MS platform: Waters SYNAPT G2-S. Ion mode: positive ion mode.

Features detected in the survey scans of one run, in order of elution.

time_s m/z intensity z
585 733.1283 1.0e4 -
585 764.9789 1.0e4 -
585 694.7647 9.9e3 3
585 773.9944 8.7e3 -
589 744.4680 2.7e4 -
589 820.5201 1.9e4 -
589 676.4280 1.7e4 -
589 751.2934 1.6e4 -
589 782.6849 1.5e4 -
589 770.4882 1.5e4 2
589 756.9809 1.3e4 -
589 724.2497 1.3e4 -
589 681.4204 1.1e4 -
589 775.5010 1.1e4 -
589 783.0877 1.1e4 -
589 739.1221 1.0e4 -
589 722.2727 9.8e3 -
589 747.0696 8.1e3 -
589 663.2416 8.0e3 -
589 798.5178 7.2e3 -
594 718.4460 2.3e4 -
594 735.4599 2.1e4 -
594 759.9802 1.3e4 -
594 727.0527 1.1e4 -
594 781.9916 1.1e4 -
594 726.0607 1.1e4 -
594 754.4859 1.1e4 -
594 734.6669 9.3e3 -
594 811.9076 9.1e3 -
594 743.7969 9.0e3 -
594 727.2507 8.5e3 -
594 806.4955 7.6e3 -
598 785.4882 2.0e4 -
598 784.4960 1.7e4 -
598 832.5224 1.5e4 -
598 696.4423 1.5e4 -
598 717.2642 1.4e4 -
598 747.6648 1.3e4 -
598 807.5114 1.3e4 2
598 790.4912 1.1e4 -
598 697.2660 1.1e4 -
598 718.2449 1.0e4 -
598 709.6391 9.9e3 -
598 690.0944 9.4e3 -
598 720.9525 9.3e3 -
603 738.4633 2.0e4 -
603 729.4529 1.7e4 -
603 699.4440 1.5e4 -
603 671.4238 1.3e4 -
603 741.4547 1.3e4 -
603 822.5244 1.2e4 -
603 738.6589 1.2e4 -
603 776.6875 1.1e4 -
603 737.6701 1.0e4 -
603 690.4447 1.0e4 -
603 817.5079 8.7e3 -
607 763.4859 1.5e4 -
607 689.4413 1.2e4 -
607 721.0491 1.1e4 -
607 720.8511 9.7e3 -
607 719.8617 9.3e3 -
607 720.0586 9.2e3 -
607 776.4817 8.6e3 -
607 661.4175 8.1e3 -
607 690.9375 7.8e3 -
607 810.0236 6.6e3 -
612 727.4647 1.9e4 -
612 740.4759 1.4e4 -
612 757.4874 1.3e4 -
612 700.4467 1.3e4 -
612 749.2767 1.1e4 -
612 748.4837 1.1e4 -
612 795.5130 1.1e4 -
612 770.6819 9.3e3 -
612 739.2813 8.9e3 -
612 720.4450 8.5e3 -
612 694.8330 8.4e3 -
612 732.2602 8.3e3 -
612 707.4626 8.2e3 -
612 765.4708 8.1e3 -
612 684.9276 7.6e3 -
612 807.9132 7.5e3 -
612 693.4314 7.3e3 -
612 747.4840 7.1e3 2
612 729.2819 6.4e3 -
612 670.5750 6.4e3 -
612 770.2822 6.2e3 -
615 835.5391 1.1e4 -
615 769.6912 8.7e3 -
615 788.0084 7.5e3 -
615 732.6577 7.4e3 -
619 753.0723 8.7e3 -
619 820.5096 8.6e3 -
619 789.5057 8.5e3 -
619 723.8551 8.2e3 -
619 774.4806 7.9e3 -
619 827.5281 6.6e3 -
619 800.0990 6.5e3 -
619 733.7893 6.4e3 -
624 714.4447 1.1e4 -
624 781.5046 1.0e4 -
624 701.4457 1.0e4 -
624 765.0735 7.1e3 -
624 714.0562 6.9e3 -
624 782.0908 6.5e3 -
624 771.4741 6.4e3 -
624 811.3129 6.3e3 -
624 718.2438 6.0e3 -
624 765.9941 6.0e3 -
628 730.4661 1.1e4 -
628 780.5077 1.0e4 -
628 813.5201 9.5e3 -
628 695.4490 8.1e3 -
628 718.0434 8.0e3 -
628 798.5099 7.7e3 -
628 744.0676 6.9e3 -
628 790.1053 6.1e3 -
628 802.7004 5.9e3 -
628 764.8754 5.6e3 -
628 743.0733 5.5e3 -
628 672.9148 5.4e3 -
633 763.6874 7.9e3 -
633 707.4437 6.2e3 -
633 667.4149 6.0e3 2
633 729.4717 5.2e3 -
636 734.4694 1.3e4 -
636 775.4929 1.2e4 -
636 704.4542 1.1e4 -
636 771.4980 6.5e3 -
636 744.9717 6.5e3 -
636 754.8848 6.1e3 -
636 737.9704 5.7e3 -
636 708.6458 5.5e3 -
636 688.9342 5.2e3 -
641 678.4362 1.0e4 -
641 717.4548 1.0e4 -
641 713.4537 1.0e4 -
641 758.4887 9.4e3 -
641 692.4313 9.3e3 -
641 784.5059 8.9e3 -
641 833.5326 7.6e3 -
641 747.0694 7.6e3 -
641 736.2925 7.6e3 -
641 750.2692 7.2e3 -
641 760.4725 7.1e3 -
641 800.5143 7.1e3 -
641 792.5099 6.9e3 -
641 746.0790 6.9e3 -
641 746.8738 6.5e3 -
641 784.8955 6.3e3 -
641 746.2744 6.2e3 -
641 708.0537 5.9e3 -
641 729.6523 5.8e3 -
641 690.6388 5.6e3 -
641 737.0760 5.6e3 -
641 684.4442 5.0e3 -
645 712.4508 1.0e4 -
645 758.5657 9.7e3 -
645 741.4570 7.7e3 -
645 682.4271 7.3e3 -
645 765.4985 7.2e3 -
645 738.0673 7.0e3 -
645 675.4256 6.8e3 -
645 707.8558 6.3e3 -
645 775.2996 5.8e3 -
645 757.8853 5.3e3 -
645 733.9516 5.1e3 -
645 732.9635 4.9e3 -
649 817.5223 7.6e3 -
649 769.4960 7.6e3 1
649 786.5031 7.1e3 -
649 746.4799 6.6e3 -
649 774.5008 6.2e3 -
649 727.4783 5.9e3 -
649 729.2618 5.2e3 -
649 743.4555 5.1e3 -
649 819.5113 4.8e3 -
653 785.5069 6.8e3 -
653 799.5041 6.5e3 -
653 653.4120 5.0e3 -
653 761.8778 4.9e3 -
653 709.2733 4.8e3 -
657 756.4912 8.5e3 -
657 728.4708 8.4e3 1
657 699.4505 7.5e3 -
657 778.5025 5.8e3 -
657 749.6738 5.4e3 -
657 715.6292 5.2e3 -
657 728.2737 5.0e3 -
662 804.5129 8.0e3 -
662 711.4381 7.6e3 -
662 748.4708 6.2e3 -
662 779.4969 5.3e3 -
662 746.4629 5.3e3 -
662 744.2653 5.2e3 -
662 798.5231 5.2e3 -
662 731.2698 5.2e3 -
662 739.9715 4.9e3 -
666 714.4545 8.1e3 -
666 760.4895 8.0e3 -
666 733.4610 7.0e3 -
666 707.4553 6.0e3 -
671 752.4805 7.5e3 -
671 741.4769 6.8e3 -
671 761.4833 5.9e3 -
671 721.2760 5.3e3 3
671 721.4735 5.3e3 -
671 792.5032 5.1e3 -
671 811.5175 5.0e3 -
671 742.8796 4.9e3 -
671 768.4944 4.8e3 -
671 807.5223 4.7e3 -
671 713.4646 4.7e3 -
674 685.4366 8.6e3 1
674 782.0900 4.8e3 -
678 759.4991 6.4e3 -
678 731.2809 5.4e3 -
678 675.4378 5.0e3 -
683 695.4484 6.8e3 -
683 785.4964 5.6e3 -
686 742.4735 5.1e3 -
691 728.4577 6.2e3 -
691 753.4934 5.0e3 -
691 712.4646 4.9e3 2
695 754.4823 6.2e3 1
695 796.4998 5.0e3 -
700 829.5279 9.1e3 1
700 727.4716 5.9e3 -
700 757.2958 5.2e3 -
700 745.4879 5.1e3 -
700 792.5104 4.8e3 -
707 761.4772 5.8e3 -
729 739.4793 5.4e3 -
729 694.4387 4.7e3 1
773 170.0963 5.2e3 -
793 124.0869 1.3e4 -
798 103.9557 2.0e4 -
798 144.9822 1.0e4 -
798 105.9539 9.4e3 -
798 725.4553 4.9e3 -
798 748.4680 4.7e3 -
807 806.5651 2.0e4 1
807 764.4921 1.5e4 -
807 774.5090 1.2e4 -
807 714.4593 1.1e4 -
807 809.5240 9.1e3 -
807 158.9638 9.0e3 -
807 713.4693 8.0e3 -
807 744.4675 7.6e3 -
807 706.4403 7.0e3 -
807 802.5178 6.6e3 -
807 774.3596 6.3e3 -
816 141.9586 9.0e3 -
819 113.9637 5.1e4 -
823 241.8836 9.4e3 1
823 213.8886 6.3e3 1
823 184.8851 5.0e3 -
828 131.9298 1.0e4 -
828 133.9279 5.5e3 -
839 137.9875 2.2e4 1
